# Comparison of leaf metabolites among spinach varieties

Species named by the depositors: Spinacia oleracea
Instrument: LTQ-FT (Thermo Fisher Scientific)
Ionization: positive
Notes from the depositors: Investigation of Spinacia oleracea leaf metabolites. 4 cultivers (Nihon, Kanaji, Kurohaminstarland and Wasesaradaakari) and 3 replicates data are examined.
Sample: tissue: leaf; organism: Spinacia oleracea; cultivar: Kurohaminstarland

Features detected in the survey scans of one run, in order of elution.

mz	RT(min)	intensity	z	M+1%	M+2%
386.202	17.24	2.1e4	-	-	-
610.211	17.24	8.5e3	-	-	-
1095.073	17.28	2.2e4	-	-	-
1123.676	17.28	6.0e3	-	-	-
1095.273	17.31	3.8e4	-	-	-
1095.473	17.31	3.4e4	-	-	-
1095.674	17.31	2.4e4	-	-	-
249.206	17.31	1.5e4	-	-	-
324.207	17.31	1.1e4	-	-	-
143.118	17.35	6.4e3	-	-	-
731.464	17.38	1.9e4	-	-	-
377.037	17.38	3.4e3	-	-	-
224.185	17.42	1.3e4	-	-	-
235.182	17.42	1.2e4	-	-	-
377.041	17.47	3.6e4	-	-	-
1106.273	17.47	2.0e4	-	-	-
142.097	17.47	1.6e4	-	-	-
195.087	17.47	6.3e3	-	-	-
627.256	17.50	8.5e3	-	-	-
609.262	17.54	1.2e4	1	30	-
541.280	17.60	9.7e3	-	-	-
812.420	17.60	6.7e3	-	-	-
609.299	17.60	6.2e3	-	-	-
457.112	17.63	2.7e4	-	-	-
294.264	17.63	1.2e4	-	-	-
304.641	17.68	6.3e3	-	-	-
731.797	17.68	5.8e3	-	-	-
1112.482	17.72	3.8e4	-	-	-
142.097	17.72	1.5e4	-	-	-
143.118	17.72	5.5e3	-	-	-
810.399	17.82	1.6e4	-	-	-
551.350	17.82	5.5e3	-	-	-
818.270	17.85	2.2e4	-	-	-
142.097	17.85	1.7e4	-	-	-
236.184	17.90	2.7e4	-	-	-
376.042	17.90	1.3e4	-	-	-
195.087	17.90	9.0e3	-	-	-
607.201	17.97	2.3e4	-	-	-
331.490	17.97	1.0e4	-	-	-
497.233	17.97	7.0e3	-	-	-
340.822	17.99	3.8e4	3	52	-
224.185	17.99	1.8e4	-	-	-
377.041	18.02	4.1e4	-	-	-
381.035	18.04	1.3e4	-	-	-
266.232	18.07	4.0e4	-	-	-
573.312	18.07	3.4e4	-	-	-
811.918	18.07	2.8e4	-	-	-
249.206	18.12	1.9e4	-	-	-
1049.275	18.15	2.6e4	-	-	-
359.749	18.15	2.5e4	-	-	-
1049.109	18.15	2.2e4	-	-	-
539.619	18.15	1.8e4	-	-	-
609.263	18.19	1.8e4	-	-	-
378.041	18.19	9.3e3	-	-	-
391.284	18.22	1.2e4	-	-	-
198.185	18.22	1.2e4	-	-	-
379.038	18.28	2.7e4	-	-	-
1119.724	18.28	1.9e4	-	-	-
224.185	18.37	1.4e4	-	-	-
195.088	18.37	6.4e3	-	-	-
609.299	18.37	5.9e3	-	-	-
541.280	18.40	1.1e4	-	-	-
188.019	18.40	8.1e3	-	-	-
469.353	18.43	1.5e4	-	-	-
810.935	18.43	9.2e3	-	-	-
324.207	18.43	8.3e3	-	-	-
236.183	18.47	2.7e4	-	-	-
951.261	18.47	1.6e4	-	-	-
609.264	18.47	1.1e4	-	-	-
266.232	18.50	4.2e4	-	-	-
376.034	18.50	3.6e4	-	-	-
406.164	18.50	3.0e4	-	-	-
731.464	18.50	1.1e4	-	-	-
294.264	18.50	1.1e4	-	-	-
551.351	18.50	7.7e3	-	-	-
143.118	18.62	9.2e3	-	-	-
359.749	18.68	1.7e4	-	-	-
539.626	18.68	1.7e4	-	-	-
812.416	18.68	1.6e4	-	-	-
609.264	18.68	1.5e4	-	-	-
188.018	18.76	6.0e3	-	-	-
563.233	18.79	3.9e4	-	-	-
224.185	18.79	1.3e4	-	-	-
198.185	18.79	1.2e4	-	-	-
236.184	18.86	2.3e4	-	-	-
266.232	18.90	4.3e4	-	-	-
810.400	18.90	1.6e4	-	-	-
249.206	18.90	1.5e4	-	-	-
541.280	18.93	1.1e4	-	-	-
810.433	18.93	8.0e3	-	-	-
382.029	18.93	7.9e3	-	-	-
143.117	18.93	6.5e3	-	-	-
811.381	18.93	4.5e3	-	-	-
1019.990	19.09	4.2e4	-	-	-
536.197	19.09	4.1e4	-	-	-
1025.051	19.09	3.2e4	3	171	-
195.088	19.09	7.9e3	-	-	-
236.184	19.12	3.1e4	-	-	-
434.594	19.15	4.3e4	-	-	-
142.097	19.15	2.5e4	-	-	-
